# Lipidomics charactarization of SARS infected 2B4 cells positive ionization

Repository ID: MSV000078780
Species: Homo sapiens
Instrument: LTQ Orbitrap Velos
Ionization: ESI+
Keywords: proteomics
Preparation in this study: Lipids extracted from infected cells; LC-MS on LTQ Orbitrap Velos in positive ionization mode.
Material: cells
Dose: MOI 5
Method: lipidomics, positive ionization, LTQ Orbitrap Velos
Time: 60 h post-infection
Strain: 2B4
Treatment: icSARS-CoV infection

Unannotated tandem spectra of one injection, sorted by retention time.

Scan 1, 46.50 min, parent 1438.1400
strong (>30%): 719.6211 720.5894 718.6096
medium (5-30%): 733.6028 734.6335 732.6497 902.6693 1379.1926 903.6890
weak (<5%): 901.6809

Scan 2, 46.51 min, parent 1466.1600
strong (>30%): 748.6337 747.6520 718.6171 746.6676 719.6381 720.6224
medium (5-30%): 721.6740 745.6641 760.6760 732.7156

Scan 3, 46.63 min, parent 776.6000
strong (>30%): 184.0485
medium (5-30%): 185.0477 390.2895 392.3011 186.0466 387.3094 385.2964 758.5918

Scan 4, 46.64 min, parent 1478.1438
strong (>30%): 760.6296 718.6073
medium (5-30%): 744.6641 734.5933 732.6230 774.7272 943.6880 1419.2067 746.6757 901.7684

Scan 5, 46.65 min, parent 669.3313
strong (>30%): 652.2521 295.2549
medium (5-30%): 613.5541 340.0038 277.2802
weak (<5%): 557.4415 650.8044

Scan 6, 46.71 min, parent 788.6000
strong (>30%): 184.0180
medium (5-30%): 185.0201 603.5518 186.0149
weak (<5%): 745.5323

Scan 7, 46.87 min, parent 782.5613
strong (>30%): 627.5920
medium (5-30%): 723.5071 184.0334 641.5931
weak (<5%): 599.5630 628.2459

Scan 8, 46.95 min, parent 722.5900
strong (>30%): 184.0728
medium (5-30%): 185.0765 186.0773

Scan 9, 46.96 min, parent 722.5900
strong (>30%): 184.0116 184.9964
medium (5-30%): 186.0135 663.4648
weak (<5%): 364.2261

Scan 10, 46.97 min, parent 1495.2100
strong (>30%): 748.6694 747.6655 746.6709 749.6692
medium (5-30%): 761.6709 762.6799 720.6371 775.6516 1436.2313 721.6354

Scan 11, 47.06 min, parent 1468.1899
strong (>30%): 747.6595 721.6750 748.6694 720.6625 746.6361 722.6500
medium (5-30%): 761.7018 1409.1750 735.6603 734.6904

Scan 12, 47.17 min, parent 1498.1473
strong (>30%): 749.7080 751.6402 748.6515 763.6807 722.6470 747.7517 762.5769 750.8501 734.6198 718.7211

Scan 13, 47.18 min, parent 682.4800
strong (>30%): 502.5475 264.2742
medium (5-30%): 520.6208 536.6852 665.5612 664.6954 558.6074 626.4940 673.8353 266.3250

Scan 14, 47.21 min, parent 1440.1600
strong (>30%): 720.5920
medium (5-30%): 734.6329 721.5900 903.6783 719.6007 722.6078
weak (<5%): 1381.0930 718.5862

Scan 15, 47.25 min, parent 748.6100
strong (>30%): 184.0366
medium (5-30%): 185.0169 186.0393
weak (<5%): 364.2793

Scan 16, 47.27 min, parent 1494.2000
strong (>30%): 747.6316 746.6104 748.6299
medium (5-30%): 761.6559 760.6428 762.6519 774.6024 930.6794 720.6051 1435.0939

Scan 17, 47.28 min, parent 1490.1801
strong (>30%): 746.6300 744.6041
medium (5-30%): 772.6453 760.6541 758.6651 720.6219 718.5884 770.6013 927.6670 1431.1750

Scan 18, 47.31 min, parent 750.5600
strong (>30%): 184.0508 364.2657 390.2783 392.3000 387.2919 185.0592 732.5857 186.0513
medium (5-30%): 359.2639 361.2592

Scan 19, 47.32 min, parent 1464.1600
strong (>30%): 746.6553 718.6104 720.6349 744.6110
medium (5-30%): 760.6108 732.6068 1405.1766 901.6763 758.6371
weak (<5%): 745.7987

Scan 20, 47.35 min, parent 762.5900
strong (>30%): 184.0269
medium (5-30%): 185.0302 186.0003

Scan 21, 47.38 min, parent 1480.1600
strong (>30%): 720.6128 760.5963 746.6552 734.6935
medium (5-30%): 774.6227 1421.2451 748.6119 943.7045 747.6412 761.6217

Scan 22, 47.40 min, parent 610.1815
strong (>30%): 285.0086 355.0686 221.0835 299.0608 149.0445
medium (5-30%): 281.0502 497.2704 441.2084 239.0938 440.2056

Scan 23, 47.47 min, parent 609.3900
strong (>30%): 497.2707 496.2679 441.2084 440.2058
medium (5-30%): 553.3329 384.1425 439.2016 495.2633 385.1476
weak (<5%): 383.1395

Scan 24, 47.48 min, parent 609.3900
strong (>30%): 553.3368
medium (5-30%): 552.3925 355.0683 497.2999
weak (<5%): 554.0377 496.2812

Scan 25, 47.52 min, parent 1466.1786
strong (>30%): 746.6396 720.6440
medium (5-30%): 760.6664 734.6472 929.7284 1407.2722 903.7688
weak (<5%): 719.8116 721.6245 747.7368

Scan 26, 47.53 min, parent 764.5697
strong (>30%): 378.2668 623.5899 387.2782
medium (5-30%): 746.6372 184.0296 404.3687 392.3466 663.4595 186.0809 579.5900

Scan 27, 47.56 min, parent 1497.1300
strong (>30%): 184.0727
medium (5-30%): 185.0768 186.0762 283.7903 283.8016 575.8631 1355.3573 373.2710 441.0149 1448.1104

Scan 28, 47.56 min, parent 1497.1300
strong (>30%): 748.6361 749.6427 747.7366 750.6658
medium (5-30%): 775.7917 776.7302 1438.1992 774.8228 723.6475 722.7119

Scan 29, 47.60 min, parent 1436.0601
strong (>30%): 718.5768 746.6472
medium (5-30%): 690.5095 716.5111 720.7556 744.6539 1377.1619 732.7730 901.9255 734.8038

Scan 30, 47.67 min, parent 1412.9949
strong (>30%): 721.6362 720.6456 692.5730 693.6431 722.5737
medium (5-30%): 735.6931 1354.1090 706.6906 734.5553 1233.8458

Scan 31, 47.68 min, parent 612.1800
strong (>30%): 285.0089 287.0061 149.0445 221.0840 357.0665 286.0090 299.0610 91.0573 355.0690 301.0580

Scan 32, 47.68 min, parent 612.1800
strong (>30%): 357.0435 355.0447 356.0363
medium (5-30%): 579.1021 555.3564 595.0525 373.0612
weak (<5%): 282.9944 281.0193 221.0213

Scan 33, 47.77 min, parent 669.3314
strong (>30%): 652.2402 295.2392 613.4407
medium (5-30%): 339.9840 612.4583 277.3092
weak (<5%): 557.4731 611.5367

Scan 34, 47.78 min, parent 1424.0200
strong (>30%): 720.6732 704.7469 903.7043 706.5839 904.7004 721.7153
medium (5-30%): 718.7302 734.6560 746.7097 703.5426

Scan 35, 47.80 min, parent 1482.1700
strong (>30%): 721.6315 761.6296 720.6015 722.6178 762.6189 760.6104
medium (5-30%): 747.6599 735.6216 748.6529 734.6123

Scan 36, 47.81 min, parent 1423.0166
strong (>30%): 903.7396 720.7095 703.5887
medium (5-30%): 718.6952 886.7704 704.6501 901.7205 734.6123 719.6697 888.7004

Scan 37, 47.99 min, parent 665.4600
strong (>30%): 497.2701 496.2674 553.3328
medium (5-30%): 552.3292 440.2056 495.2632 441.2087 609.3960
weak (<5%): 439.2036

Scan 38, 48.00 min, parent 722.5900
strong (>30%): 184.0729
medium (5-30%): 185.0766 186.0773
weak (<5%): 124.9996

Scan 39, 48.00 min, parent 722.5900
strong (>30%): 184.0170 185.0135
medium (5-30%): 186.0218 663.4477
weak (<5%): 364.2468

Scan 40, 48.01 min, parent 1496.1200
strong (>30%): 748.6614 747.7769 749.7334
medium (5-30%): 746.6526 761.7219 750.7446 762.6494 722.6824 774.8849 720.7604

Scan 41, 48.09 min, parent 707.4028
strong (>30%): 351.3119 690.3238 184.0062 321.9739
medium (5-30%): 333.3082 185.0098
weak (<5%): 566.5297

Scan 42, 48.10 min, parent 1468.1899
strong (>30%): 747.6729 721.6411 748.6698 746.6649 720.6625 722.6452
medium (5-30%): 735.6492 761.6809 734.6483 1409.2290

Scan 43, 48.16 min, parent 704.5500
strong (>30%): 184.0728 340.2916
medium (5-30%): 341.2949 339.2882 365.2630 185.0762
weak (<5%): 364.2610 267.2859 266.2835 366.2632

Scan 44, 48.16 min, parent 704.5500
strong (>30%): 365.2551 364.2582 366.2471
medium (5-30%): 686.5486 340.2883 341.2827 339.2833 184.0218 563.5828
weak (<5%): 391.2757

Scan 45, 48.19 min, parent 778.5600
strong (>30%): 393.2878 392.2984 390.2792 637.5861 394.2736 760.5821 386.2806 364.2488 387.2830
medium (5-30%): 389.3231

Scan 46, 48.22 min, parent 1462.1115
strong (>30%): 744.6880 718.6593 746.6937
medium (5-30%): 716.6115 720.6823 732.6890 772.6658 758.6825 1403.2341 745.6875

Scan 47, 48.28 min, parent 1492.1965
strong (>30%): 746.6469
medium (5-30%): 760.6403 772.6605 929.7125 720.6328 747.6223
weak (<5%): 1433.1802 745.7971 732.6045 748.6116

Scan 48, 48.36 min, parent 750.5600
strong (>30%): 364.2561 390.2800 387.2889 392.2916 707.5168 732.5733
medium (5-30%): 184.0355 609.5440 361.2554 359.2350

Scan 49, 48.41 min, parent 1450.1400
strong (>30%): 732.6418 746.6013 760.7532 718.7637 720.6359 704.6018
medium (5-30%): 744.6659 747.5034 703.6912 748.7460

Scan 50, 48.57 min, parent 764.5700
strong (>30%): 184.0728 102.1274
medium (5-30%): 185.0763 186.0770 387.2876
weak (<5%): 280.2977 378.2778 187.0810 359.2567 119.0853

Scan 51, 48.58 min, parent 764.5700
strong (>30%): 378.2589 623.5722 406.3209 387.3036
medium (5-30%): 184.0100 746.6103 359.2398 185.0087 186.0374 404.3666

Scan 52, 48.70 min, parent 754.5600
strong (>30%): 393.3032 392.3024 394.2971 613.6057 736.6110
medium (5-30%): 362.2785 363.2759 361.2907
weak (<5%): 365.2600 390.3085

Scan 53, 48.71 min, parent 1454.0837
strong (>30%): 720.5703 734.6535
medium (5-30%): 748.6335 721.6794 747.7947 735.6725 917.7759 722.6575 733.1637 746.5760

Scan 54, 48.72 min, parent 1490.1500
strong (>30%): 746.6432 744.6000
medium (5-30%): 720.7038 770.6545 772.6511 758.6301 760.7062 718.6761 1431.2733 929.7695

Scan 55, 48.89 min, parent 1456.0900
strong (>30%): 721.6665 736.6676 722.5778 720.7667
medium (5-30%): 735.6597 734.6724 747.7585 903.8083 703.4873 748.4556

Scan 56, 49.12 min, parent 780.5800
strong (>30%): 393.2843 392.2922 394.2594 388.2843 762.6144
medium (5-30%): 389.2762 639.6061 387.2812 419.2926 761.6321

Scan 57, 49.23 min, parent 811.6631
strong (>30%): 184.0154 751.5720 752.5764
medium (5-30%): 793.7153 627.5742 628.5582
weak (<5%): 184.9265 753.6664

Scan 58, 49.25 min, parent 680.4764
strong (>30%): 539.5463 624.4064 662.4392
medium (5-30%): 538.6203 537.6073 663.3678 184.0856 311.2617 623.5329
weak (<5%): 567.3935

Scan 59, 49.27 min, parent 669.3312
strong (>30%): 652.2014 295.2475 613.4588
medium (5-30%): 339.9596 650.7422 277.2192
weak (<5%): 557.4015 595.4990

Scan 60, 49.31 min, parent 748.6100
strong (>30%): 184.0310
medium (5-30%): 185.0308 364.2350 186.0245 385.2615
weak (<5%): 730.5477

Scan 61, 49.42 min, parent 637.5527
strong (>30%): 307.2672 581.3696
medium (5-30%): 619.5779 311.2311 582.2602 305.2963
weak (<5%): 620.5716 289.2276 563.6165 313.3112

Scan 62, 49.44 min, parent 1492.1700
strong (>30%): 746.6399 760.6598 772.7712 720.6201
medium (5-30%): 732.6237 788.7134 734.6371 704.6414 972.7145 774.7103

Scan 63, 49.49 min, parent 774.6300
strong (>30%): 184.0032 731.5226
medium (5-30%): 184.9872 633.5440 185.9836
weak (<5%): 414.2512 651.5745 390.2727

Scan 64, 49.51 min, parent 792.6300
strong (>30%): 184.0728
medium (5-30%): 185.0764 186.0771
weak (<5%): 187.0807

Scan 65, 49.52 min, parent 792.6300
strong (>30%): 184.0147 651.5557
medium (5-30%): 185.0073 186.0029 637.5711 406.2867 733.5602
weak (<5%): 186.9696 774.5166

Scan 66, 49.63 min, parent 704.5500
strong (>30%): 563.5714 365.2614
medium (5-30%): 184.0203 364.2537 366.2533 686.5724 340.2854 341.2937 339.2724
weak (<5%): 184.9677

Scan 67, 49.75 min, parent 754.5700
strong (>30%): 613.5651
medium (5-30%): 393.3011 392.2952 394.2919 736.5912 362.2775
weak (<5%): 363.2582 614.3094 418.3157 361.2732

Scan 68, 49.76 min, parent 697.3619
strong (>30%): 323.3138 680.2924
medium (5-30%): 339.9984 305.2982
weak (<5%): 678.9886 641.5823 681.0361

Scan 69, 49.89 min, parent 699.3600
strong (>30%): 682.3494 323.3329 325.3253
medium (5-30%): 324.3595 342.0181 305.3154 340.0502
weak (<5%): 341.0340 680.7035

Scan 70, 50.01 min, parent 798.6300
strong (>30%): 183.9973 657.5812
medium (5-30%): 184.9958 656.6034 655.6033
weak (<5%): 755.4979 186.0095 739.5803 658.2328

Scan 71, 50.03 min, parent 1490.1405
strong (>30%): 746.6426 744.6035 772.7209
medium (5-30%): 758.6846 732.6639 760.6160 718.6639 720.7246 1431.3416 770.6892

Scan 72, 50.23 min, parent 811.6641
strong (>30%): 184.0271 752.5441
medium (5-30%): 793.7083 751.5685 628.5640 753.5911
weak (<5%): 185.0902 627.5831 626.5497 656.6311

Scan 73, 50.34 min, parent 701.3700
strong (>30%): 684.2197 325.2965 324.3106
medium (5-30%): 323.2934 364.2545 645.4763 365.3110 341.9904 326.2769 184.0610

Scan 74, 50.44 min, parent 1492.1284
strong (>30%): 746.6342 760.6042 732.6252
medium (5-30%): 605.5599 772.7195 747.6239 758.5615 734.6554 788.7288 774.7437

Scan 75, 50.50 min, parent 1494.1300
strong (>30%): 734.6423 760.6267
medium (5-30%): 748.6385 762.7286 761.6608 788.7393 706.6125 747.6378 774.7334 732.7092

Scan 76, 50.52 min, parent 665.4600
strong (>30%): 609.4169 608.4842
medium (5-30%): 553.3920 552.3887
weak (<5%): 610.1041 607.5094

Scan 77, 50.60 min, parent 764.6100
strong (>30%): 184.0144
medium (5-30%): 185.0209 186.0108 623.5471 584.5760
weak (<5%): 378.2715 264.2447

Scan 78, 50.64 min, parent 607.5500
strong (>30%): 551.3436
medium (5-30%): 266.2369 265.2258 267.2362 268.2376 495.2865
weak (<5%): 532.5523 552.0417 247.2047 322.2662

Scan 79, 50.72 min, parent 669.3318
strong (>30%): 295.2692 652.3688 613.4786 651.7360 340.0151
medium (5-30%): 277.2750 529.3376 612.4965 557.4791 650.5869

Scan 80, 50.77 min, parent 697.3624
strong (>30%): 323.3119 680.3018
medium (5-30%): 340.0303 305.3135
weak (<5%): 679.0805

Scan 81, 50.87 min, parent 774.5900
strong (>30%): 184.0310 633.6129
medium (5-30%): 184.9884 390.2512 731.5245
weak (<5%): 605.5840 632.5807 385.3292 186.0130 631.6144

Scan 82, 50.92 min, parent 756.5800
strong (>30%): 393.2875 392.3008 394.2772 364.2800 738.6099 615.5883
medium (5-30%): 365.2730 363.2875 697.5253 184.0120

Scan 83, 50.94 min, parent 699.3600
strong (>30%): 682.2731 323.3063
medium (5-30%): 325.3136 324.3263 342.0191 340.0422 341.0724
weak (<5%): 280.3059

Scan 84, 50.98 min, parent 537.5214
strong (>30%): 281.2052 520.0167 225.1496
medium (5-30%): 263.2285 155.0821 297.2188 504.0963 141.1457 239.2668 169.1133

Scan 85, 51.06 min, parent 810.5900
strong (>30%): 183.9883 751.5504
medium (5-30%): 627.5421 750.5959 669.5919 625.5186
weak (<5%): 629.6096 655.5652 630.6087 184.9406

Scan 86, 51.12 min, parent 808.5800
strong (>30%): 183.9997 749.5578 628.6318
medium (5-30%): 667.5860 646.7093 790.6266 639.5787 625.5950 391.3447 748.9017

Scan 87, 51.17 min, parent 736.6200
strong (>30%): 184.0194 294.2907 184.9892
medium (5-30%): 186.0170
weak (<5%): 595.6779 295.2767 378.2554 718.5536

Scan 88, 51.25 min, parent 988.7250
strong (>30%): 970.8782 646.7981 953.8160
medium (5-30%): 628.7013 627.7029 605.7029 689.7401 549.6390 660.0410 911.6084

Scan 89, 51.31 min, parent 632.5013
strong (>30%): 503.2447 614.7997 559.2145 615.5745
medium (5-30%): 577.4240 265.2430 447.1909 293.2666 613.6750 347.3142

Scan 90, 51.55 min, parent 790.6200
strong (>30%): 184.0320 605.5750
medium (5-30%): 185.0314 649.5623 186.0051 610.6213
weak (<5%): 406.3425 747.5909 628.6293

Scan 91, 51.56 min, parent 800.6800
strong (>30%): 184.0199
medium (5-30%): 185.0319 659.6285 782.7006 757.5558
weak (<5%): 186.0665

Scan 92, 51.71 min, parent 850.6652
strong (>30%): 184.0129 709.6406
medium (5-30%): 791.6729 651.5708 792.7466 719.5949 577.5427 185.0760
weak (<5%): 667.5754 708.6154

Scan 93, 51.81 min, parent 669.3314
strong (>30%): 295.2447 651.7472 652.3766 613.4609
medium (5-30%): 650.7455 339.9810 277.2299 612.5667 595.5828
weak (<5%): 545.6052

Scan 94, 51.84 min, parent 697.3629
strong (>30%): 323.3072 680.2814
medium (5-30%): 339.9924 305.3088 641.5820
weak (<5%): 678.9953

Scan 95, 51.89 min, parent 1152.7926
strong (>30%): 666.6575
medium (5-30%): 990.7582 828.7328 648.6761
weak (<5%): 1134.9720

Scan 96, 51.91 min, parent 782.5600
strong (>30%): 723.5404 393.2848 184.0300 641.5974 392.2929 394.2906
medium (5-30%): 390.3099 764.6317 391.3059 599.5099

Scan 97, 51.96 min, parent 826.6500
strong (>30%): 184.0222
medium (5-30%): 185.0171 627.5748
weak (<5%): 767.5607 185.9919 766.6545

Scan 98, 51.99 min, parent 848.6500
strong (>30%): 184.0179 707.6589
medium (5-30%): 788.6234 789.6205 663.6635
weak (<5%): 184.8788 580.3938 526.4194

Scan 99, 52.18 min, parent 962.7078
strong (>30%): 944.7599 945.9926 850.3835 663.7009 620.6155
medium (5-30%): 949.7173 638.5152 662.6540 934.8459 906.8283

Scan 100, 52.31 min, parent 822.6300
strong (>30%): 184.0365 681.6098
medium (5-30%): 763.6013 184.8941 762.6765
weak (<5%): 554.4306 682.2140 526.3335

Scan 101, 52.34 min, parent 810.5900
strong (>30%): 183.9994 751.5407
medium (5-30%): 669.5910 648.6567 625.5460 627.5644 750.5720 655.5879
weak (<5%): 630.6461 629.6057

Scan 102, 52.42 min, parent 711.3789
strong (>30%): 337.2952 694.3900
medium (5-30%): 339.9872 319.3184 693.6675 655.5071

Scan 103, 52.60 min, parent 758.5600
strong (>30%): 184.0184
medium (5-30%): 596.6124 391.2785 390.2758 392.2811 617.6099 740.6652 419.3184 368.3104
weak (<5%): 420.3148

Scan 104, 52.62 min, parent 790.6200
strong (>30%): 605.5927 184.0309
medium (5-30%): 185.0096 649.5659
weak (<5%): 186.0014

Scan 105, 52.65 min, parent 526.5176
strong (>30%): 270.2361 283.2169
medium (5-30%): 298.2611 255.1648 271.2230 284.1740
weak (<5%): 385.2376 508.4250 509.3912 244.2112

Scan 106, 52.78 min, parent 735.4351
strong (>30%): 184.0254 379.3597 718.3719
medium (5-30%): 361.3642 321.9866 185.0121
weak (<5%): 611.5748 294.2958

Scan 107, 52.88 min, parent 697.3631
strong (>30%): 323.3111 680.2729 641.5139
medium (5-30%): 339.9810 305.3143
weak (<5%): 585.4030 678.6962

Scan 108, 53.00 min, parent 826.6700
strong (>30%): 184.0322 627.5825 808.6844
medium (5-30%): 685.6243 783.5799 184.9548 646.6854
weak (<5%): 766.5836

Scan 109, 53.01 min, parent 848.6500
strong (>30%): 184.0136
medium (5-30%): 707.6147 789.5808 552.3719 788.5955
weak (<5%): 663.6745

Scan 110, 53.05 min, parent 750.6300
strong (>30%): 184.0329
medium (5-30%): 185.0171 364.2334 186.0139 390.2668
weak (<5%): 387.2713 392.2733 732.5645

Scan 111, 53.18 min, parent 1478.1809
strong (>30%): 718.6234 774.7147 760.6666 746.7140 732.6500 775.6975
medium (5-30%): 730.6489 704.5770 772.6423 706.6335

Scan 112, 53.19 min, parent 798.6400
strong (>30%): 657.6182 184.0178 738.5945
medium (5-30%): 739.5918
weak (<5%): 184.9694 737.6122 530.4360

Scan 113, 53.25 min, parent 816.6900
strong (>30%): 183.9923
medium (5-30%): 184.9868 797.7167 798.7000 185.9994
weak (<5%): 757.5604

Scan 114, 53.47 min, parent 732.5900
strong (>30%): 591.5951 393.2972 392.2961 394.2759 184.0392
medium (5-30%): 714.6197 340.2828 339.2943 341.2880
weak (<5%): 592.2831

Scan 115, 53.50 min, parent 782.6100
strong (>30%): 602.6035 421.3346 641.6093 420.3441 422.3347 620.6237 390.2925 723.5203
medium (5-30%): 764.6353 184.0443

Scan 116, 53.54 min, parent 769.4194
strong (>30%): 752.3610 628.5615 395.3993 184.0153
medium (5-30%): 709.5392 627.5754 392.2770 710.5421 393.2820 184.9593

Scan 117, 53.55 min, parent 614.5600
strong (>30%): 597.5475 579.5665 314.2638 340.2853
medium (5-30%): 315.2729 341.2781 313.2606 339.3000 596.5063 264.2346

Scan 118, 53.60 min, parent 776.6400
strong (>30%): 184.0331
medium (5-30%): 185.0278 392.2793 652.6415 186.0399 385.2570
weak (<5%): 758.6908 591.5790 390.3089
